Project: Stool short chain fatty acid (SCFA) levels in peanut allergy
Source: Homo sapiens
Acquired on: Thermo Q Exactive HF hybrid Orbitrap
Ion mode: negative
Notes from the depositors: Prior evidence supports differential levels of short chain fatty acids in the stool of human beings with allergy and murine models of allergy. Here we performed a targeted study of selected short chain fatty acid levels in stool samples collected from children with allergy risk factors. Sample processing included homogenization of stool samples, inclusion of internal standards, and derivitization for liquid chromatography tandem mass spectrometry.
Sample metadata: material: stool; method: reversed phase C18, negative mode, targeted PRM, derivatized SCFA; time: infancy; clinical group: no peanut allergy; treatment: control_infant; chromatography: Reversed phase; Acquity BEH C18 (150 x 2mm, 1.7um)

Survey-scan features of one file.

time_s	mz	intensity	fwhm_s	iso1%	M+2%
294	181.9315	5.7e3	5	-	-
294	369.9063	5.6e3	3	-	-
294	276.8800	5.5e3	1	-	-
294	191.9313	6.0e3	4	-	-
294	222.8992	6.2e3	4	-	-
294	267.9533	5.4e3	3	-	-
294	278.8537	5.4e3	4	-	-
294	184.9180	7.9e3	3	-	-
294	429.8605	7.5e3	8	-	-
294	277.9371	5.4e3	4	-	-
295	353.8570	7.0e3	5	-	-
295	175.8255	6.1e3	5	-	-
295	199.0470	5.6e3	7	-	-
295	359.8532	7.6e3	7	-	-
295	185.0815	6.8e3	21	-	-
295	362.9417	6.6e3	7	-	-
295	323.9011	6.2e3	9	-	-
295	169.0501	5.8e3	13	-	-
295	248.8874	5.6e3	2	-	-
296	182.9769	6.6e3	15	-	-
296	156.9869	5.7e3	5	-	-
296	235.0037	7.4e3	15	-	-
296	256.9554	6.1e3	2	-	-
296	160.9148	5.9e3	2	-	-
296	203.8793	5.5e3	1	-	-
296	223.9180	5.4e3	2	-	-
297	235.8630	2.0e4	8	-	-
297	249.0195	6.8e3	9	-	-
297	174.8282	6.8e3	6	-	-
297	203.0559	6.2e3	2	-	-
297	167.0555	5.7e3	4	-	-
297	369.8617	5.7e3	6	-	-
297	287.0889	5.5e3	6	-	-
297	248.9190	7.5e3	30	-	-
297	331.0821	7.1e3	4	-	-
297	256.8899	6.6e3	9	-	-
298	309.0847	1.6e4	3	-	-
298	186.1132	1.2e4	3	-	-
298	211.9924	6.2e3	15	-	-
298	216.9189	6.6e3	11	-	-
298	197.0757	6.3e3	3	-	-
298	266.9243	5.8e3	5	-	-
298	202.9971	5.5e3	7	-	-
298	174.8284	7.2e3	6	-	-
298	336.8913	5.8e3	2	-	-
298	194.9367	5.5e3	3	-	-
298	222.9157	6.3e3	3	-	-
298	363.8701	5.6e3	4	-	-
298	223.9181	5.6e3	2	-	-
299	273.0174	5.8e3	3	-	-
299	254.0785	9.0e3	3	-	-
299	185.0063	8.4e3	32	-	-
299	160.9148	5.7e3	3	-	-
299	171.0269	6.0e3	7	-	-
299	163.0394	5.4e3	5	-	-
299	270.0559	2.4e4	4	-	-
299	217.8838	6.8e3	24	-	-
299	230.9138	6.4e3	12	-	-
299	285.9273	5.6e3	3	-	-
299	342.8438	5.5e3	3	-	-
300	208.8400	7.3e3	15	-	-
300	357.8581	5.9e3	2	-	-
300	235.9625	5.9e3	4	-	-
300	172.8673	5.9e3	2	-	-
300	218.9885	5.5e3	2	-	-
300	159.8862	5.4e3	8	-	-
300	317.8310	5.4e3	10	-	-
300	327.8599	7.5e3	8	-	-
300	235.0037	5.6e3	5	-	-
301	243.9265	7.8e3	15	-	-
301	157.9305	6.2e3	4	-	-
301	272.9252	5.8e3	8	-	-
301	179.0345	5.6e3	7	-	-
301	199.0470	6.7e3	7	-	-
301	256.8223	6.6e3	6	-	-
301	211.9925	6.3e3	8	-	-
301	298.9406	6.1e3	11	-	-
301	209.9293	5.7e3	1	-	-
301	291.0079	5.7e3	13	-	-
301	214.0485	5.5e3	3	-	-
302	184.9180	7.1e3	2	-	-
302	242.8875	6.2e3	6	-	-
302	403.0905	9.1e3	3	-	-
302	167.0205	6.9e3	7	-	-
302	351.9014	5.6e3	2	-	-
302	334.8812	5.5e3	5	-	-
302	218.9343	5.5e3	7	-	-
303	425.0725	1.8e4	3	-	-
303	393.0618	1.8e4	4	-	-
303	308.9985	8.0e3	9	-	-
303	228.9030	7.2e3	47	-	-
303	186.8923	6.5e3	7	-	-
303	353.8573	6.5e3	4	-	-
303	174.8283	6.2e3	2	-	-
303	475.0209	6.2e3	2	-	-
303	172.9574	5.4e3	8	-	-
303	258.8194	7.5e3	11	-	-
303	308.9167	6.1e3	11	-	-
303	359.8533	5.9e3	3	-	-
303	276.9922	5.4e3	2	-	-
303	172.0974	1.9e4	4	-	-
303	263.1041	8.7e3	31	-	-
303	194.0568	6.5e3	4	-	-
303	252.9971	6.3e3	6	-	-
303	369.9064	5.6e3	7	-	-
303	154.0139	1.4e4	2	-	-
303	308.1006	1.2e4	3	-	-
303	225.1133	7.1e3	3	-	-
303	239.1290	6.1e3	6	-	-
303	395.0586	6.1e3	2	-	-
303	163.0395	5.9e3	6	-	-
303	237.0356	5.8e3	4	-	-
303	287.0891	5.8e3	6	-	-
304	197.0757	5.7e3	8	-	-
304	218.8680	5.6e3	6	-	-
304	210.9403	5.4e3	2	-	-
304	288.9370	7.1e3	43	-	-
304	368.8903	6.3e3	6	-	-
304	411.8556	5.7e3	7	-	-
304	196.8525	6.3e3	4	-	-
305	207.8793	7.2e3	4	-	-
305	341.9063	6.8e3	5	-	-
305	168.9805	6.1e3	5	-	-
305	174.9156	5.4e3	3	-	-
305	241.1195	9.0e3	3	-	-
305	323.9012	6.2e3	7	-	-
305	392.8472	6.2e3	10	-	-
305	319.8882	5.6e3	3	-	-
305	397.8267	5.4e3	3	-	-
306	308.9167	5.7e3	3	-	-
306	429.8605	5.6e3	12	-	-
306	204.9368	6.7e3	6	-	-
306	234.9295	5.8e3	6	-	-
306	235.9625	5.6e3	5	-	-
306	262.8927	5.4e3	4	-	-
306	315.8338	7.9e3	34	-	-
306	287.9133	7.6e3	13	-	-
306	240.9030	5.6e3	8	-	-
307	263.8559	7.8e3	11	-	-
307	174.8283	7.4e3	2	-	-
307	255.8821	5.9e3	3	-	-
307	219.0086	5.3e3	3	-	-
307	194.0568	7.5e3	3	-	-
307	231.8714	6.6e3	11	-	-
307	362.9418	5.5e3	4	-	-
308	243.1044	5.6e3	3	-	-
308	259.8828	5.4e3	2	-	-
308	207.8779	1.1e4	17	-	-
308	174.9145	8.6e3	18	-	-
308	209.9294	6.2e3	6	-	-
308	175.9240	5.6e3	9	-	-
308	346.1243	8.9e3	10	-	-
308	344.8226	6.5e3	5	-	-
308	217.9587	6.0e3	3	-	-
309	239.1599	1.4e4	3	-	-
309	175.9413	5.4e3	2	-	-
309	257.0058	6.4e3	12	-	-
309	256.9555	6.3e3	3	-	-
309	221.9500	6.0e3	5	-	-
309	361.0562	2.2e4	3	-	-
309	367.0433	8.5e3	3	-	-
309	219.0086	6.6e3	2	-	-
309	242.8875	5.6e3	4	-	-
309	223.9182	5.4e3	6	-	-
310	475.9894	1.9e4	4	-	-
310	219.9232	1.6e4	4	-	-
310	254.8925	1.4e4	8	-	-
310	360.9783	1.2e4	3	-	-
310	363.9653	9.5e3	3	-	-
310	377.0722	8.9e3	3	-	-
310	402.9971	7.6e3	3	-	-
310	295.2051	7.2e3	3	-	-
310	212.9108	6.8e3	4	-	-
310	319.8881	5.7e3	4	-	-
310	461.0251	5.6e3	2	-	-
310	231.8634	5.6e3	8	-	-
310	387.9443	1.8e4	4	-	-
310	323.0349	1.4e4	3	-	-
310	249.9424	7.3e3	21	-	-
310	467.0417	7.2e3	2	-	-
310	197.0428	6.1e3	3	-	-
310	357.8580	5.7e3	15	-	-
310	153.0298	5.3e3	4	-	-
310	253.1277	1.6e4	4	-	-
310	327.0781	1.5e4	4	-	-
310	397.9730	1.4e4	4	-	-
310	389.0255	1.1e4	3	-	-
310	362.9760	8.7e3	2	-	-
310	383.0287	7.2e3	3	-	-
310	369.9987	7.0e3	2	-	-
310	398.9521	6.8e3	2	-	-
310	377.0597	6.7e3	2	-	-
310	162.9982	5.7e3	9	-	-
310	393.0375	2.2e4	4	-	-
310	389.9411	1.3e4	3	-	-
310	236.7591	1.1e4	5	-	-
310	420.2739	8.5e3	3	-	-
310	184.9180	8.4e3	4	-	-
310	173.9958	6.9e3	3	-	-
310	258.8194	6.5e3	25	-	-
